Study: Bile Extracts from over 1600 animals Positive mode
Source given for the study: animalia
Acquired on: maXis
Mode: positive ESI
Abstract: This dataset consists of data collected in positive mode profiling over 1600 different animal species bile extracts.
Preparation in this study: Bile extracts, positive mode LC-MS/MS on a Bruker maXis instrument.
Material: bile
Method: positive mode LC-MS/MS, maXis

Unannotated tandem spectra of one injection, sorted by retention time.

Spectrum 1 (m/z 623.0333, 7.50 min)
50-100% at m/z 540.0076 / 623.0344.
20-50% at m/z 184.0748 / 393.9708 / 455.9860 / 475.9962 / 477.9908 / 558.0189.
5-20% at m/z 125.9956 / 287.9381 / 289.9462 / 311.9496 / 331.9525 / 351.9625 / 353.9523 / 354.9310 / 373.9678 / 413.9733 / 415.9756 / 457.9605 / 478.9979 / 541.0114.

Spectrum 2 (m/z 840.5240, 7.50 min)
50-100% at m/z 184.0752.
5-20% at m/z 146.9838 / 577.5242 / 599.5019 / 723.4901 / 724.5046 / 782.5675.
0-5% at m/z 97.1076 / 104.1076 / 164.9912 / 185.0741 / 262.0534 / 263.0544 / 342.2912 / 479.1499 / 578.5316 / 600.4984 / 780.5161 / 782.2875 / 782.4593 / 783.5515 / 783.5894.

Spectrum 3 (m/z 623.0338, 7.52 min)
50-100% at m/z 540.0049 / 623.0317.
20-50% at m/z 184.0761 / 393.9696 / 455.9925 / 475.9936 / 477.9924 / 558.0129.
5-20% at m/z 269.9387 / 287.9396 / 289.9489 / 290.9364 / 291.9375 / 311.9489 / 331.9470 / 333.9493 / 351.9617 / 353.9560 / 413.9730 / 415.9824 / 540.9837 / 541.0165.

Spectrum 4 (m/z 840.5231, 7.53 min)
50-100% at m/z 184.0741.
5-20% at m/z 146.9847 / 185.0754 / 262.0547 / 577.5139 / 599.5022 / 723.5010 / 724.4933 / 782.5639 / 783.5776.
0-5% at m/z 125.0022 / 147.9919 / 164.9957 / 341.2974 / 504.3366 / 599.4342 / 600.4808 / 600.5198 / 782.4769 / 783.5242 / 840.5170.

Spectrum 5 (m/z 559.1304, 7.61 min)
50-100% at m/z 559.1306.
5-20% at m/z 301.0640.
0-5% at m/z 184.0766 / 223.0642 / 224.0709 / 225.0433 / 226.0459 / 227.0446 / 284.0423 / 285.0049 / 286.0057 / 287.0095 / 299.0578 / 300.0682 / 302.0459 / 355.0691 / 356.0642 / 357.0388 / 357.0670 / 358.0406 / 358.0691 / 359.0685.

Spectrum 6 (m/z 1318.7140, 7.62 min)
50-100% at m/z 782.5660.
20-50% at m/z 783.5707.
5-20% at m/z 723.4950 / 724.5052 / 784.5726.
0-5% at m/z 146.9834 / 184.0728 / 599.5036 / 600.5154 / 780.5559 / 783.3845 / 785.5805.

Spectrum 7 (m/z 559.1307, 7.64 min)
50-100% at m/z 559.1276.
5-20% at m/z 184.0729 / 225.0440.
0-5% at m/z 157.1107 / 185.0862 / 223.0719 / 227.0482 / 228.0110 / 253.2006 / 269.0037 / 287.0067 / 299.0654 / 300.0326 / 301.0323 / 301.0672 / 301.1292 / 302.0516 / 303.0298 / 320.0927 / 333.1104 / 356.0706 / 357.0662.

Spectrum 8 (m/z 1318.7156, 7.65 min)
50-100% at m/z 782.5660 / 783.5705.
5-20% at m/z 184.0751 / 723.5007 / 724.4656 / 724.5082 / 782.3947 / 784.5680.
0-5% at m/z 146.9849 / 599.5024 / 723.4186 / 724.4203 / 725.4796 / 760.5969 / 761.6092 / 780.5010 / 781.5903 / 783.3963 / 785.5452 / 785.5961 / 787.6159 / 808.5837.

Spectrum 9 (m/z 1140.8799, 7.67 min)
50-100% at m/z 782.5679 / 783.5739.
20-50% at m/z 184.0755 / 723.4948.
5-20% at m/z 146.9818 / 184.0253 / 185.0756 / 599.4905 / 724.5096 / 782.4294 / 784.5801.
0-5% at m/z 164.9953 / 166.0100 / 577.5320 / 578.5308 / 600.4768 / 724.3233 / 725.4773 / 760.5837 / 761.5472 / 783.4043 / 786.6219.

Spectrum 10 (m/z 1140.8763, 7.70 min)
50-100% at m/z 184.0755 / 782.5674 / 783.5718.
20-50% at m/z 723.4884.
5-20% at m/z 146.9811 / 599.4868 / 600.5082 / 604.5364 / 724.4975 / 760.5845 / 783.4668 / 784.5612 / 809.5164 / 809.5720.
0-5% at m/z 343.1569 / 650.5677 / 668.5181 / 750.4273 / 782.3928 / 808.5157 / 808.5638 / 808.6025.

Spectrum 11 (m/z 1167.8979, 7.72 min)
50-100% at m/z 184.0754 / 782.5676 / 783.5738.
20-50% at m/z 146.9830 / 723.4924.
5-20% at m/z 185.0792 / 599.5006 / 600.5072 / 724.4873 / 760.5650 / 761.5814 / 784.5807 / 808.5798 / 809.5888.
0-5% at m/z 577.5240 / 578.4778 / 723.3613 / 725.5133 / 786.5953 / 787.5871 / 787.6288 / 808.5278.

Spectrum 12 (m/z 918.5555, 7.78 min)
50-100% at m/z 184.0763.
20-50% at m/z 782.5806.
5-20% at m/z 146.9771 / 577.5214 / 578.5170 / 599.4662 / 599.5204 / 723.4943 / 724.5043 / 782.4929 / 783.5242 / 783.5699.
0-5% at m/z 146.9599 / 185.0849 / 265.2600 / 504.3424 / 782.3794 / 784.5371 / 784.5985 / 798.5905.
